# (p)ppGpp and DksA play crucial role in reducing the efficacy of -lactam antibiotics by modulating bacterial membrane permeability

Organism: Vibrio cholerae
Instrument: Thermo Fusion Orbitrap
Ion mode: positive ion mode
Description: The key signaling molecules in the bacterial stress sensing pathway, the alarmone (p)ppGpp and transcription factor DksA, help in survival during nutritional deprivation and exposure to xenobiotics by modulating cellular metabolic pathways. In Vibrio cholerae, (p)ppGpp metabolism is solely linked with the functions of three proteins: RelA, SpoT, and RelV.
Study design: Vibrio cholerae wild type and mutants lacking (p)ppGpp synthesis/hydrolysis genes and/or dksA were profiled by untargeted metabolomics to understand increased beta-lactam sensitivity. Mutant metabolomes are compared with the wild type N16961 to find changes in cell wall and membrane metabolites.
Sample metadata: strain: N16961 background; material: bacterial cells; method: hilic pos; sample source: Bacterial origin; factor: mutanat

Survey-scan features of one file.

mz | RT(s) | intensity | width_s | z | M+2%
203.0811 | 330 | 9.2e3 | 55 | - | -
364.1369 | 330 | 8.4e3 | 9 | - | -
363.7097 | 330 | 7.5e3 | 53 | - | -
548.7621 | 330 | 6.6e3 | 20 | - | -
539.3964 | 330 | 6.3e3 | 13 | 3 | -
151.0965 | 330 | 4.6e3 | 34 | - | -
688.1562 | 331 | 4.4e4 | 9 | - | -
193.9980 | 331 | 3.7e4 | 11 | - | -
198.0873 | 331 | 2.4e4 | 9 | - | -
417.2345 | 331 | 1.4e4 | 23 | - | -
178.0241 | 331 | 1.2e4 | 9 | - | -
726.1122 | 331 | 1.1e4 | 13 | - | -
283.1653 | 331 | 9.4e3 | 14 | - | -
422.1092 | 331 | 7.7e3 | 13 | - | -
347.1928 | 331 | 7.3e3 | 48 | - | -
722.5097 | 331 | 6.5e3 | 39 | - | -
213.8473 | 331 | 6.4e3 | 55 | - | -
593.3661 | 331 | 6.1e3 | 11 | - | -
116.9860 | 331 | 5.6e3 | 23 | - | -
129.1023 | 333 | 6.4e4 | 7 | - | -
215.1390 | 333 | 5.7e4 | 11 | - | -
165.0509 | 333 | 5.0e4 | 53 | 1 | -
203.0217 | 333 | 2.0e4 | 9 | - | -
257.9930 | 333 | 1.9e4 | 9 | - | -
331.9255 | 333 | 1.5e4 | 7 | - | -
315.9516 | 333 | 9.4e3 | 7 | - | -
287.7799 | 333 | 7.9e3 | 50 | - | -
183.0615 | 333 | 7.5e3 | 32 | - | -
361.7125 | 333 | 6.8e3 | 7 | - | -
119.0162 | 333 | 6.5e3 | 7 | - | -
326.2076 | 333 | 6.0e3 | 16 | - | -
753.0464 | 333 | 5.9e3 | 13 | - | -
604.4680 | 333 | 5.4e3 | 13 | - | -
144.1496 | 333 | 4.8e3 | 30 | - | -
199.1917 | 333 | 4.8e3 | 34 | - | -
255.2431 | 333 | 4.6e3 | 45 | - | -
165.0546 | 335 | 5.6e4 | 9 | - | -
136.0758 | 335 | 5.4e4 | 9 | - | -
199.1077 | 335 | 3.6e4 | 9 | - | -
244.1656 | 335 | 3.4e4 | 7 | - | -
